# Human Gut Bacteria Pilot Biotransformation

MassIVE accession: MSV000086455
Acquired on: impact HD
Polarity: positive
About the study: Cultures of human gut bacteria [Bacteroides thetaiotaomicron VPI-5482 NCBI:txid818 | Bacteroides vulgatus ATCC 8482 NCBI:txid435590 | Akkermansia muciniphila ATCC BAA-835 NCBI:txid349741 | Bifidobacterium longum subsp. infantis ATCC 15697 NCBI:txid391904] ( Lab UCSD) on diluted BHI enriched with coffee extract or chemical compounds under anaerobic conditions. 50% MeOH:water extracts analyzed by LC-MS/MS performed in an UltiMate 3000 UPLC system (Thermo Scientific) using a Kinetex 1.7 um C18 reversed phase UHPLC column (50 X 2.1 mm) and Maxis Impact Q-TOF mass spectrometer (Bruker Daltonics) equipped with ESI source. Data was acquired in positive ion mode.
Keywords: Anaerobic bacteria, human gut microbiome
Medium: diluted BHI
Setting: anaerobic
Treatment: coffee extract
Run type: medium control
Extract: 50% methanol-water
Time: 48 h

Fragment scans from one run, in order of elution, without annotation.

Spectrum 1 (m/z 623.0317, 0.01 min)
strong (>30%): 540.0027 623.0318
medium (5-30%): 393.9619 413.9673 415.9630 455.9807 475.9895 477.9834 541.0041 558.0138

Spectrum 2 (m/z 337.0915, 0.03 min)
strong (>30%): 101.9046 179.9337 197.9468 215.9608 337.0916
medium (5-30%): 98.9309 119.9193 137.9347 274.9565 292.9713

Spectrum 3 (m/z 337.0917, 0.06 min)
strong (>30%): 101.9051 179.9335 197.9471 215.9596
medium (5-30%): 98.9295 116.9451 119.9210 137.9346 292.9692 337.0915

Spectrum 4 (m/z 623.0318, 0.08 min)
strong (>30%): 477.9847 540.0028 623.0316
medium (5-30%): 393.9613 413.9694 415.9641 455.9814 475.9878 541.0038 558.0151

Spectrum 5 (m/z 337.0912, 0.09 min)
strong (>30%): 101.9043 179.9340 197.9466 215.9599
medium (5-30%): 116.9438 119.9187 234.9359 274.9570 292.9694 337.0865

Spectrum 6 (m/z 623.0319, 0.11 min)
strong (>30%): 477.9832 540.0028 558.0141 623.0325
medium (5-30%): 331.9389 393.9606 413.9685 415.9636 455.9819 475.9897

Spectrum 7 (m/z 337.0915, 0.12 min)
strong (>30%): 101.9049 179.9336 197.9465 215.9603 292.9662
medium (5-30%): 98.9283 116.9425 119.9179 137.9344 337.0945

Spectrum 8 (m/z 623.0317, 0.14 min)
strong (>30%): 540.0031 623.0323
medium (5-30%): 393.9595 413.9681 415.9642 455.9821 475.9883 477.9839 541.0062 558.0129

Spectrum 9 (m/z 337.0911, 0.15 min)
strong (>30%): 101.9046 197.9467 215.9598
medium (5-30%): 98.9299 116.9440 119.9196 137.9327 179.9341 292.9682 337.0912

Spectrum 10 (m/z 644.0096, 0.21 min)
strong (>30%): 147.0774 164.8962 169.0624 284.8659 331.1303 404.8334 426.8230
medium (5-30%): 175.0868 306.8471 353.1175

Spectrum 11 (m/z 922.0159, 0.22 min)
strong (>30%): 175.0881 176.9949 191.0468 219.0597 365.0915
medium (5-30%): 149.9774 169.0617 197.0743 200.0142 280.0773

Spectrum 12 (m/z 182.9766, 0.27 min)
strong (>30%): 100.9577 102.9549 104.9484
medium (5-30%): 91.0070 95.0122 101.9598 103.9561 123.0010 136.0377
weak (<5%): 84.9900
